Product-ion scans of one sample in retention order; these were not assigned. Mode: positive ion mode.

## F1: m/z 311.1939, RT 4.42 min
135.0804 17
145.1012 16
159.0804 15
161.0963 17
173.0961 18
177.0905 18
187.0753 15
187.1115 18
201.0908 16
205.0848 18
219.1018 16
233.0812 15
294.1329 28
311.1952 100

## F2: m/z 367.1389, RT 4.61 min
173.0961 48
201.0912 47
215.1065 49
229.1215 42
243.1007 55
271.0951 38
285.1125 42
289.1097 44
303.1246 51
321.1342 47
331.1191 40
335.1224 67
349.1319 66
367.1420 100

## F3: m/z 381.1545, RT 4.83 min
201.0910 51
215.1067 54
229.1223 61
243.1013 49
257.1170 66
271.1330 53
285.1120 53
299.1277 55
303.1238 61
317.1391 75
345.1343 62
349.1384 100
363.1452 87
381.1593 96

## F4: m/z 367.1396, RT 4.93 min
173.0962 63
187.1115 59
201.0908 78
215.1068 76
229.1218 67
243.1010 78
257.1170 67
261.1126 61
289.1081 74
303.1236 91
331.1177 64
331.1543 68
335.1209 74
349.1301 100

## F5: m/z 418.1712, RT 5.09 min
245.0803 44
277.1068 59
291.1222 51
305.1014 80
319.1174 48
323.1124 80
337.1279 74
351.1065 68
355.1384 48
365.1224 60
365.1602 60
369.1147 48
383.1299 100
418.1768 73

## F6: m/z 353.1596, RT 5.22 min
173.0963 64
187.1118 63
201.0910 62
215.1070 100
229.1223 97
257.1165 64
261.1113 62
271.1329 70
275.1282 74
289.1438 73
317.1383 74
321.1437 82
335.1513 92
353.1634 94

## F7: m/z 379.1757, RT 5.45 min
164.0706 53
227.1073 50
241.1224 47
255.1359 48
283.1331 44
287.1286 48
301.1073 46
301.1442 44
315.1290 100
343.1547 48
347.1592 73
361.1292 55
361.1667 75
379.1794 100

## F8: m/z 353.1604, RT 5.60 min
173.0960 54
187.1117 54
201.0911 55
215.1070 72
229.1224 79
247.1325 51
257.1174 59
271.1329 50
275.1281 70
289.1437 72
317.1391 56
321.1439 100
335.1501 81
353.1636 99

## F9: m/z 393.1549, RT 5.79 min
227.1069 44
241.1226 43
269.1174 49
283.1329 36
287.1281 36
301.1444 34
315.1231 41
329.1111 37
329.1396 33
347.1493 33
361.1361 69
375.1402 54
375.1885 34
393.1492 100

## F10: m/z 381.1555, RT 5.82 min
201.0912 45
215.1070 54
243.1016 60
257.1175 61
271.1330 48
285.1122 56
303.1229 61
317.1385 46
331.1195 43
335.1495 46
345.1706 46
349.1329 49
363.1443 68
381.1507 100

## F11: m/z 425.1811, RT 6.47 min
107.0857 60
119.0855 78
157.1011 67
227.1076 60
241.1229 73
269.1173 73
287.1278 68
297.1118 60
301.1433 69
315.1220 70
329.1384 92
347.1491 100
390.1582 65
425.1874 85

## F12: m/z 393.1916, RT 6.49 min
227.1072 60
241.1227 60
255.1383 51
269.1181 57
269.1533 60
283.1328 60
297.1485 65
301.1435 59
315.1227 56
315.1596 72
343.1548 52
357.1707 59
375.1844 71
393.1934 100

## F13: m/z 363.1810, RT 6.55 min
157.1011 29
183.1167 25
211.1123 25
243.1380 26
257.1541 25
271.1333 25
285.1482 41
299.1642 39
303.1601 25
317.1749 30
327.1590 30
345.1704 49
346.2021 60
363.1830 100

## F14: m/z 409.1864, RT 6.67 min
171.1168 64
173.0960 67
211.1119 64
229.1221 67
253.1234 71
267.1382 66
271.1333 77
285.1487 69
299.1279 72
313.1433 100
331.1541 87
341.1382 60
391.1754 98
409.1921 93

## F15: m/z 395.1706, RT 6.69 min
211.1122 61
215.1072 73
229.1227 62
243.1011 56
243.1381 56
257.1169 74
271.1330 67
285.1482 57
299.1279 76
299.1636 56
317.1385 86
345.0516 78
377.1563 67
395.1676 100

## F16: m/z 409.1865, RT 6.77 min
201.0908 58
211.1122 72
225.1277 57
229.1218 57
257.1182 57
267.1380 61
271.1328 94
285.1482 79
299.1278 70
313.1433 91
331.1543 100
359.1496 65
391.1744 88
409.1897 89

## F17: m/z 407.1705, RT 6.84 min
109.0651 28
227.1073 35
241.1226 32
255.1392 31
269.1187 29
283.1335 29
301.1436 31
315.1593 29
329.1382 43
329.1764 29
375.1428 36
389.1522 31
389.2027 32
407.1650 100

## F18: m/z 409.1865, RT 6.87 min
161.0963 45
187.1118 47
211.1125 48
225.1282 46
229.1225 45
253.1232 55
257.1168 46
271.1332 51
285.1485 59
313.1432 60
331.1542 56
359.1496 47
391.1742 57
409.1910 100

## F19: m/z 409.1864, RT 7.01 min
173.0965 59
187.1122 60
225.1283 55
229.1224 59
243.1387 62
253.1231 74
271.1333 67
285.1480 73
299.1270 63
313.1433 87
331.1541 100
345.1698 66
359.1494 63
391.1764 84

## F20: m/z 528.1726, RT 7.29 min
93.0699 22
95.0856 20
107.0855 27
119.0857 20
135.0804 24
151.0759 21
161.0962 21
173.0962 23
182.1543 22
189.0911 19
400.2855 25
401.1600 20
461.1805 26
528.1723 100

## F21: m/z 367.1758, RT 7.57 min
173.0966 62
187.1117 60
215.1074 69
229.1226 95
243.1378 62
257.1172 78
271.1331 65
275.1283 72
289.1433 100
303.1589 71
317.1381 64
335.1489 74
349.1647 64
367.1721 77

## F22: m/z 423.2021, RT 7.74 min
81.0702 80
105.0699 79
107.0856 86
119.0854 100
135.0809 81
173.0964 84
229.1219 84
299.1638 81
313.1427 82
327.1587 89
345.1700 97
373.1669 80
391.1757 82
405.1924 78

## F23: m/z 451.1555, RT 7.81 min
79.0546 85
91.0543 90
93.0698 97
105.0698 91
107.0857 84
116.0263 83
119.0856 82
129.0697 94
131.0854 85
143.0857 100
157.1012 99
243.1175 84
279.0926 87
419.1658 80

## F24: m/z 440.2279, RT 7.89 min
267.1378 26
285.1483 28
299.1642 24
313.1437 43
327.1592 49
345.1700 51
359.1861 28
373.1649 61
377.1972 24
387.1756 27
391.1768 63
405.1921 63
423.2080 36
440.2248 100

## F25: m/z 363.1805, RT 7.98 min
84.0808 79
85.0842 47
86.0965 40
138.1277 42
139.1313 50
170.1735 52
225.1281 44
243.1377 42
271.1336 36
285.1485 51
299.1635 39
303.1583 39
345.1668 52
363.1804 100

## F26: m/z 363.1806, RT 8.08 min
243.1379 50
257.0912 49
257.1532 49
271.1329 45
271.1679 47
285.1480 72
299.1637 58
303.1586 42
313.1746 43
317.1744 44
331.1536 43
345.1696 69
345.2475 60
363.1790 100

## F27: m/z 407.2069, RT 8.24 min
93.0700 53
119.0857 46
133.1016 53
143.0854 44
157.1014 50
171.1166 42
173.0968 49
236.0833 100
255.1374 43
269.1516 48
297.1486 45
329.1743 52
357.1693 49
389.1946 43

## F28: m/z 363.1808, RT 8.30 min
159.1171 45
170.1541 59
177.0912 46
198.1489 60
243.1382 42
248.0638 46
257.1537 39
271.1690 47
276.0593 59
285.1489 54
303.1590 47
331.1910 44
345.1693 52
363.1777 100

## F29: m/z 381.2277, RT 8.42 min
107.0857 48
135.0808 54
197.1325 57
225.1275 59
229.1229 59
239.1439 49
243.1377 71
257.1537 61
267.1383 68
285.1480 100
289.1430 48
303.1581 48
317.1750 75
331.1537 47

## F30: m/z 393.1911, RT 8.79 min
107.0857 29
145.1013 29
171.1162 26
241.1222 29
255.1396 31
283.1327 25
287.1638 26
297.1487 26
301.1437 32
315.1583 30
333.1695 25
343.1534 33
361.1642 27
393.1875 100

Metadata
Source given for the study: environmental samples
Instrument: Q Exactive
Material: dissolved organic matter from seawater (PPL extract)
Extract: solid phase extraction (PPL), methanol
Method: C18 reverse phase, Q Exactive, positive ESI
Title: Lab ETNP 2017 and 2018
